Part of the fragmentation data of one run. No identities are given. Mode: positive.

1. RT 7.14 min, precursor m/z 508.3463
104.102/423; 123.114/199; 124.991/516; 125.998/218;
133.088/212; 137.122/209; 181.016/292; 184.064/994;
195.034/227; 209.110/230; 215.021/212; 224.047/209;
243.166/199; 245.085/202; 247.090/196; 336.185/258;
336.304/199; 339.273/199; 341.292/482; 342.301/304;
359.241/196; 367.302/439; 369.282/307; 400.057/190;
433.179/196; 463.243/221; 467.248/199; 508.354/1000

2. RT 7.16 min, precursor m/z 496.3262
98.979/185; 109.096/82; 132.994/82; 142.007/81;
142.024/90; 146.127/84; 149.054/106; 155.008/100;
156.955/148; 166.162/89; 181.022/98; 184.068/302;
186.073/82; 210.958/86; 217.191/109; 226.888/89;
240.097/82; 258.102/134; 321.215/103; 322.195/102;
324.318/297; 339.215/223; 349.163/98; 355.311/1000;
356.312/421; 357.224/152; 400.169/85; 463.208/107

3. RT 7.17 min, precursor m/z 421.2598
98.980/271; 112.996/511; 133.062/218; 139.014/106;
155.004/219; 169.020/1000; 181.021/114; 184.066/177;
211.961/107; 217.252/96; 225.155/109; 231.102/96;
233.143/140; 265.240/109; 283.248/99; 284.883/99;
286.156/103; 293.125/148; 313.194/148; 321.201/322;
322.201/185; 324.244/107; 339.213/239; 348.157/96;
373.217/106; 377.164/141; 387.236/102; 419.267/695

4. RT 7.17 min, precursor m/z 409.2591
105.063/63; 112.997/1000; 114.091/66; 123.061/65;
124.997/135; 133.059/111; 136.997/160; 154.942/80;
162.988/68; 163.011/156; 169.020/879; 170.985/82;
173.114/67; 175.118/68; 180.953/96; 184.070/215;
191.111/73; 223.814/76; 264.261/142; 265.030/65;
265.262/120; 274.090/74; 313.197/130; 321.216/69;
323.207/71; 331.204/100; 332.211/70; 339.211/98

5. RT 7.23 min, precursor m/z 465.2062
119.087/15; 154.927/17; 154.998/19; 161.083/52;
161.118/14; 174.999/16; 184.059/20; 202.996/18;
235.904/15; 252.034/16; 294.292/110; 294.339/16;
295.303/38; 309.100/33; 312.304/47; 313.309/36;
353.086/24; 379.140/26; 380.142/16; 389.175/23;
392.269/17; 409.145/148; 410.148/39; 411.160/19;
420.004/15; 448.287/23; 463.270/63; 465.206/1000

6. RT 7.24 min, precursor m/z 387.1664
101.054/116; 106.058/129; 107.078/112; 114.082/111;
119.074/190; 128.052/134; 132.991/138; 142.067/105;
148.108/147; 152.082/145; 166.079/112; 175.003/1000;
176.004/132; 181.018/129; 182.943/105; 184.057/111;
189.160/107; 193.802/112; 207.015/118; 225.027/198;
232.057/123; 255.136/114; 275.052/339; 295.164/116;
327.203/183; 331.107/735; 333.113/121; 379.088/107

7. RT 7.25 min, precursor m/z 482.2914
95.078/59; 114.080/66; 117.080/76; 119.071/67;
135.039/65; 140.060/61; 143.869/58; 160.126/61;
167.097/59; 173.008/113; 184.058/88; 194.146/58;
216.045/117; 217.249/64; 237.075/67; 264.961/63;
308.277/59; 310.291/174; 311.296/77; 341.212/105;
341.282/1000; 341.334/79; 342.284/290; 345.191/59;
355.191/61; 368.287/68; 373.974/75; 469.058/67

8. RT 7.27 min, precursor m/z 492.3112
109.091/147; 121.093/87; 124.989/84; 150.091/84;
152.889/74; 154.999/135; 164.997/80; 165.045/113;
175.012/85; 184.061/182; 251.242/77; 282.036/77;
297.025/104; 320.308/1000; 321.310/468; 322.307/84;
324.914/84; 337.101/80; 338.316/544; 339.199/99;
339.320/162; 357.209/79; 373.211/81; 412.073/75;
419.282/74; 419.372/74; 474.300/195; 492.315/308

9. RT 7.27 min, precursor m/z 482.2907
123.108/118; 129.093/93; 136.916/86; 149.121/90;
154.996/293; 173.007/108; 179.097/100; 183.071/97;
193.144/99; 216.052/85; 232.918/96; 240.012/88;
249.035/85; 252.836/99; 264.016/96; 310.291/196;
311.295/97; 339.269/202; 341.280/1000; 341.342/138;
342.285/170; 343.290/85; 346.227/96; 352.133/90;
376.148/114; 465.333/85; 475.134/104; 480.217/92

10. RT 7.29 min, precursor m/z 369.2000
103.054/50; 104.059/42; 105.067/66; 107.083/78;
117.067/56; 119.083/1000; 120.086/197; 131.083/50;
133.062/122; 135.077/95; 159.115/59

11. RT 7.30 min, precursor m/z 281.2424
83.088/94; 93.067/89; 97.071/96; 107.084/91;
109.100/69; 111.076/78; 119.082/67; 121.026/87;
121.060/68; 121.099/67; 122.031/83; 127.104/84;
133.062/66; 133.097/82; 139.105/67; 140.110/78;
149.021/1000; 150.020/253; 156.889/129; 167.137/76;
173.906/69; 174.980/67; 180.949/79; 195.168/73;
201.162/81; 210.084/67; 222.946/84; 226.947/67

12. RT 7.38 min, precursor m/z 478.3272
119.081/353; 121.098/293; 136.925/456; 137.138/274;
159.985/298; 181.024/312; 184.071/488; 184.884/307;
196.818/307; 222.940/298; 234.109/321; 234.194/367;
244.042/321; 247.245/367; 257.145/414; 279.145/293;
296.258/312; 308.330/879; 309.332/474; 318.251/288;
337.256/339; 340.229/335; 341.303/1000; 357.196/288;
365.298/307; 389.420/316; 418.302/284; 421.135/335

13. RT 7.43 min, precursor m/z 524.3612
104.104/116; 113.047/71; 131.047/83; 155.009/156;
163.009/79; 173.021/73; 184.069/1000; 209.027/94;
256.035/71; 258.105/97; 260.046/90; 267.265/100;
321.203/89; 329.212/74; 331.209/74; 334.753/74;
341.298/373; 342.296/79; 343.311/71; 363.230/78;
375.994/76; 388.002/79; 445.226/70; 503.321/69;
521.337/146; 521.411/68; 522.337/87; 524.360/163

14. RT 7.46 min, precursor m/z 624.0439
184.075/76; 393.975/43; 476.000/41; 477.997/63;
540.015/115; 558.026/62; 622.040/1000

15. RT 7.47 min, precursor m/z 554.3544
98.985/46; 155.012/216; 173.022/131; 295.302/54;
369.342/1000; 370.344/197; 371.358/44; 382.337/75

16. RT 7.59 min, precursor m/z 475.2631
89.926/37; 113.126/35; 134.976/198; 137.019/37;
142.072/37; 165.012/52; 176.988/75; 179.918/34;
184.071/32; 191.170/33; 200.184/32; 208.102/32;
209.009/125; 209.045/33; 247.979/41; 298.023/34;
305.110/34; 317.295/35; 341.292/449; 342.294/128;
381.281/131; 382.285/85; 385.139/37; 443.243/65;
444.237/34; 457.251/61; 458.249/35; 475.263/1000

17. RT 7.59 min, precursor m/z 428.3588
92.864/31; 109.098/52; 114.085/34; 121.099/31;
141.123/31; 144.097/251; 150.973/31; 154.994/31;
155.174/40; 184.065/34; 184.925/34; 186.925/33;
188.996/51; 226.053/35; 249.242/61; 267.255/83;
267.886/36; 268.259/45; 285.269/44; 324.993/54;
327.765/32; 361.775/32; 369.109/62; 369.286/229;
370.291/66; 417.309/37; 426.346/44; 428.357/1000

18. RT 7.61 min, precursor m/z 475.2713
95.081/36; 109.102/47; 115.033/40; 125.128/36;
134.978/264; 151.072/32; 176.986/80; 191.009/33;
209.014/175; 243.226/30; 260.165/30; 267.259/38;
285.275/31; 341.298/739; 342.301/117; 343.300/100;
381.290/94; 423.990/33; 443.241/75; 444.250/40;
457.263/44; 475.271/1000

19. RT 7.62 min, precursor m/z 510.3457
104.103/64; 112.997/82; 155.008/67; 169.022/317;
187.032/44; 337.202/47; 338.334/195; 339.339/61;
341.298/314; 342.298/90; 369.328/1000; 370.331/304;
371.336/68

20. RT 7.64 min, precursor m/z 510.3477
112.998/51; 155.005/51; 169.022/135; 338.336/171;
341.299/172; 369.330/1000; 370.332/241

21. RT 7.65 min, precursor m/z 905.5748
112.997/98; 169.023/1000; 170.027/40; 187.032/85;
341.299/900; 342.304/160; 435.279/331; 436.282/120

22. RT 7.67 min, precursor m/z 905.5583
112.994/87; 169.020/1000; 170.025/54; 184.065/41;
187.030/84; 341.294/904; 342.296/221; 435.272/361;
436.275/94

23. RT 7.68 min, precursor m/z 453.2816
112.995/586; 169.020/1000; 170.023/52; 187.029/127;
267.258/50; 341.294/968; 342.297/260

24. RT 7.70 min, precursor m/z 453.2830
109.098/40; 112.995/676; 169.020/1000; 170.024/53;
187.031/119; 341.294/960; 342.297/184; 343.299/40

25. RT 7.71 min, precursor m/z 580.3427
95.081/49; 98.980/67; 106.046/70; 109.096/101;
141.136/54; 149.127/69; 155.004/149; 156.016/63;
173.015/146; 178.152/49; 184.066/64; 186.019/54;
217.152/53; 236.750/46; 260.035/58; 271.931/51;
321.305/136; 331.137/51; 359.308/73; 362.326/71;
395.340/1000; 396.342/401; 397.350/69; 408.332/214;
409.336/87; 459.210/63; 475.306/95; 491.237/60

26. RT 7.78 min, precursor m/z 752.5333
92.988/170; 105.066/246; 109.095/224; 117.063/159;
121.097/263; 129.064/254; 138.047/179; 140.063/181;
151.101/161; 161.127/177; 169.020/241; 171.107/193;
184.067/741; 186.068/248; 214.156/164; 261.072/161;
267.266/168; 307.293/239; 310.314/181; 341.297/292;
361.262/1000; 362.263/230; 363.278/181; 389.290/248;
392.279/367; 393.296/257; 435.273/184; 749.380/170

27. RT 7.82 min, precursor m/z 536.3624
97.094/78; 98.981/93; 109.099/58; 124.997/43;
133.099/45; 137.135/47; 149.102/46; 150.942/57;
155.005/187; 155.140/67; 158.969/44; 173.016/62;
197.927/42; 216.059/56; 221.154/49; 224.979/49;
225.025/42; 264.256/45; 304.301/42; 321.215/55;
321.307/114; 344.786/44; 356.046/48; 364.348/241;
395.344/1000; 396.347/275; 466.124/43; 497.257/49

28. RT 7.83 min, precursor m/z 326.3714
135.111/27; 136.071/30; 149.022/38; 149.131/27;
152.988/30; 153.127/41; 162.796/34; 163.141/33;
184.204/49; 186.054/39; 186.217/229; 187.220/49;
191.085/29; 192.871/30; 199.047/28; 207.871/35;
211.110/33; 214.267/34; 226.857/32; 228.943/29;
240.866/28; 243.874/37; 246.152/30; 255.804/35;
273.310/27; 281.207/31; 299.998/30; 326.372/1000

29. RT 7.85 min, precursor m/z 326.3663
79.047/36; 89.126/38; 100.055/51; 109.100/44;
115.957/42; 116.966/44; 122.097/42; 135.965/39;
167.960/40; 168.976/44; 169.062/41; 177.119/40;
184.032/37; 184.201/60; 186.216/435; 187.219/154;
202.891/44; 203.798/42; 212.867/42; 215.949/38;
237.882/38; 243.876/42; 254.317/39; 261.876/42;
282.274/37; 303.173/37; 311.835/37; 326.368/1000

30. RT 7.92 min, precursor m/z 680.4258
184.067/1000; 184.098/78; 185.072/99; 186.074/43;
677.454/136; 678.458/139

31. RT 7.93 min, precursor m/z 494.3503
155.007/103; 322.340/1000; 323.342/227; 324.347/58;
340.352/285; 341.354/111; 420.317/69; 476.341/107;
494.351/207

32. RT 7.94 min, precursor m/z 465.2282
133.059/56; 135.113/68; 140.894/63; 183.040/56;
184.085/56; 185.063/64; 197.943/57; 203.008/67;
225.033/61; 266.993/57; 268.164/61; 280.972/69;
285.159/73; 294.311/97; 296.211/83; 309.124/59;
310.122/73; 334.193/56; 339.149/59; 350.224/58;
351.192/71; 353.113/89; 362.786/57; 405.300/61;
409.168/264; 410.167/94; 411.181/64; 465.229/1000

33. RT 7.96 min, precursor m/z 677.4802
104.104/52; 119.088/61; 138.082/72; 163.144/55;
184.072/415; 196.111/52; 265.130/51; 279.098/53;
283.118/52; 283.165/61; 284.065/52; 303.165/53;
303.234/52; 336.007/54; 336.212/50; 347.265/50;
349.219/62; 349.267/83; 362.214/60; 478.327/130;
504.339/65; 511.331/64; 546.264/54; 562.811/59;
626.672/57; 657.278/60; 675.520/54; 677.481/1000

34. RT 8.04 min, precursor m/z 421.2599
95.081/144; 98.981/366; 124.995/150; 130.994/97;
133.062/73; 151.129/73; 155.006/1000; 155.969/76;
156.961/80; 165.019/106; 173.004/74; 181.012/73;
184.069/170; 185.006/73; 189.005/125; 194.088/72;
198.023/84; 199.023/78; 212.988/103; 235.093/73;
295.184/95; 320.938/82; 321.201/88; 322.210/121;
334.157/169; 336.173/112; 337.175/72; 339.211/138

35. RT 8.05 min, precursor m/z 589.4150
109.100/25; 139.080/27; 149.151/33; 163.006/22;
179.094/26; 184.069/57; 204.015/23; 211.134/26;
217.152/24; 223.033/24; 291.229/24; 308.186/24;
309.262/24; 312.926/34; 323.135/23; 341.179/24;
348.143/28; 395.290/26; 414.730/25; 428.773/29;
445.270/27; 477.214/23; 507.362/27; 508.083/23;
518.093/23; 535.148/28; 575.388/23; 589.414/1000

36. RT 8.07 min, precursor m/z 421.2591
62.925/89; 93.067/87; 95.084/86; 98.981/260;
109.095/77; 119.080/80; 139.074/76; 151.146/77;
155.004/1000; 156.006/101; 163.007/171; 177.019/79;
179.016/89; 184.069/168; 184.978/146; 186.989/95;
188.999/108; 196.993/85; 215.106/76; 251.047/78;
313.199/112; 321.198/188; 334.163/82; 339.209/148;
349.010/84; 354.193/120; 363.083/89; 419.298/122

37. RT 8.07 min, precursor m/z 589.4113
125.047/106; 163.014/111; 166.052/104; 184.065/124;
200.033/131; 201.108/183; 224.978/109; 234.048/102;
238.730/104; 240.195/99; 258.003/99; 262.106/109;
265.849/97; 294.303/99; 299.121/104; 301.131/154;
303.222/109; 308.185/109; 347.222/106; 363.158/166;
390.222/121; 394.052/102; 439.141/104; 441.034/114;
457.082/121; 521.563/119; 579.503/107; 589.411/1000

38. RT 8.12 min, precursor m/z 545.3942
118.080/76; 119.087/113; 120.086/70; 121.099/97;
123.038/83; 164.111/77; 165.090/73; 169.018/86;
173.126/80; 180.987/72; 184.071/128; 198.003/70;
218.070/79; 222.935/74; 241.052/78; 245.941/74;
263.137/83; 319.188/109; 339.219/101; 362.417/84;
383.180/71; 402.711/76; 442.916/71; 449.155/74;
478.329/102; 497.268/98; 506.341/79; 545.394/1000

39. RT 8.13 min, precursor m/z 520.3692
104.103/71; 123.078/75; 139.103/72; 155.008/116;
179.072/88; 184.067/216; 195.099/70; 213.146/75;
251.043/98; 252.042/130; 295.185/89; 309.112/90;
313.209/100; 319.185/71; 342.215/76; 348.358/1000;
349.362/282; 351.377/114; 363.163/113; 364.167/72;
366.366/313; 367.370/169; 383.345/122; 446.331/191;
461.359/74; 502.355/145; 503.354/73; 520.370/173

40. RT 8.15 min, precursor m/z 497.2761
133.085/131; 143.085/87; 149.126/95; 152.991/106;
159.001/92; 179.111/95; 184.073/243; 188.998/87;
193.011/120; 215.033/104; 219.089/95; 285.118/88;
308.853/100; 322.344/112; 323.352/133; 328.294/115;
343.187/137; 353.198/111; 355.331/95; 369.155/117;
383.289/111; 441.212/303; 442.217/134; 455.128/90;
476.102/92; 477.817/92; 495.329/88; 497.276/1000

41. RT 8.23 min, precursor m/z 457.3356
92.868/67; 109.101/61; 124.994/61; 133.067/70;
143.081/75; 144.971/63; 156.130/106; 163.017/79;
171.100/64; 174.139/94; 184.069/112; 184.105/65;
192.158/61; 194.050/64; 235.003/70; 235.031/64;
242.040/64; 248.120/65; 266.276/63; 286.128/65;
308.027/61; 325.296/87; 337.168/98; 374.207/68;
401.284/84; 405.313/63; 418.387/84; 457.336/1000

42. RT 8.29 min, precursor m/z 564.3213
104.098/87; 109.098/79; 133.055/86; 161.089/147;
163.106/79; 169.030/95; 171.094/84; 193.076/90;
198.917/79; 203.130/86; 205.064/88; 217.151/270;
219.166/1000; 220.171/105; 229.070/89; 260.155/250;
295.188/95; 303.961/78; 328.315/79; 346.166/95;
347.162/88; 351.969/81; 379.284/86; 433.101/78;
447.284/83; 477.250/78; 478.344/104; 562.403/104

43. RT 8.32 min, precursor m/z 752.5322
135.111/180; 138.049/94; 145.095/154; 174.990/88;
184.067/439; 199.142/93; 203.173/198; 204.076/120;
270.222/102; 294.309/133; 295.312/87; 307.291/175;
319.193/99; 330.269/102; 339.285/90; 361.262/1000;
362.265/295; 363.266/136; 364.249/100; 387.282/89;
389.294/103; 392.277/294; 466.317/114; 504.329/96;
506.340/109; 567.371/92; 613.541/158; 614.525/110

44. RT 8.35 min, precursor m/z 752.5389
119.081/76; 138.053/101; 143.081/87; 146.980/119;
148.114/100; 149.128/94; 163.142/100; 171.111/75;
184.067/376; 203.173/128; 204.168/87; 294.307/137;
295.312/79; 307.292/141; 308.294/84; 339.215/81;
361.262/1000; 362.267/174; 363.273/131; 364.257/79;
365.253/92; 392.280/105; 413.205/79; 478.303/94;
506.348/79; 611.528/283; 612.531/86; 614.544/78

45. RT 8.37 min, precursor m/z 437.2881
53.949/64; 97.102/59; 104.103/68; 109.097/60;
111.116/45; 112.995/966; 115.000/87; 126.060/43;
135.108/44; 147.118/43; 163.012/47; 168.969/43;
169.019/1000; 170.021/57; 179.100/58; 181.040/47;
184.066/105; 210.870/45; 217.034/46; 227.033/45;
228.008/55; 240.107/45; 262.050/43; 276.142/44;
284.137/43; 325.261/70; 343.195/87; 429.754/48

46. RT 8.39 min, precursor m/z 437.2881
112.959/45; 112.996/953; 113.973/46; 114.858/45;
114.996/41; 139.011/62; 140.021/54; 141.966/44;
142.976/42; 152.119/48; 163.006/46; 169.019/1000;
170.030/57; 174.985/42; 184.066/44; 185.004/42;
186.999/44; 196.082/50; 199.962/49; 222.990/51;
233.145/105; 235.061/53; 241.981/41; 336.181/49;
356.220/50; 362.025/44; 369.193/44; 371.205/48

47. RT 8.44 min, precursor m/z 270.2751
59.019/44; 100.079/46; 102.089/109; 105.063/33;
107.080/36; 108.051/30; 109.103/30; 126.038/31;
131.002/31; 131.077/34; 132.115/46; 135.967/39;
136.058/32; 137.958/32; 141.995/37; 144.144/34;
147.111/34; 148.971/37; 149.056/36; 149.130/35;
160.973/32; 173.984/33; 175.109/30; 183.197/32;
187.168/35; 188.105/31; 263.141/35; 270.275/1000

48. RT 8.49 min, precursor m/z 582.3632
98.980/105; 106.046/69; 123.113/45; 155.006/198;
173.015/154; 184.072/46; 260.046/54; 397.358/1000;
398.361/233; 399.363/75; 410.353/142; 411.356/68

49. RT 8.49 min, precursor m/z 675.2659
124.999/19; 184.068/230; 185.071/20; 198.046/14;
249.998/16; 280.179/14; 284.974/14; 289.093/14;
316.099/14; 320.279/16; 337.278/14; 338.306/18;
351.238/23; 353.228/14; 361.287/14; 379.274/16;
400.882/16; 409.163/109; 410.172/18; 411.051/14;
433.143/15; 471.126/14; 472.122/22; 570.188/14;
619.285/16; 655.297/17; 665.134/15; 675.266/1000

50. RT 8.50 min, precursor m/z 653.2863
136.061/133; 147.114/143; 151.012/120; 175.012/154;
181.021/433; 184.068/344; 225.021/117; 229.054/198;
253.116/123; 283.097/200; 285.130/135; 311.093/185;
313.109/432; 314.114/135; 337.147/221; 338.157/140;
339.176/151; 367.153/252; 368.159/145; 369.173/959;
369.230/260; 370.177/349; 394.196/117; 541.163/270;
597.224/508; 598.227/209; 599.245/196; 653.284/1000

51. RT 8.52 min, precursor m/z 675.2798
123.119/29; 184.026/17; 184.071/130; 221.151/17;
222.098/15; 235.068/19; 252.859/15; 255.137/15;
279.257/15; 289.091/35; 294.225/15; 350.302/16;
360.678/16; 367.193/43; 367.230/23; 368.201/27;
409.173/96; 410.171/17; 429.086/17; 435.347/18;
471.130/32; 471.217/15; 536.300/16; 574.256/15;
610.121/15; 611.821/19; 658.775/21; 675.280/1000

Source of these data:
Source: Homo sapiens
MS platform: maXis
Method: organic extract, maXis
Material: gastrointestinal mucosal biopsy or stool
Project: Human dataset
Keywords: Human, Gastrointestinal tract
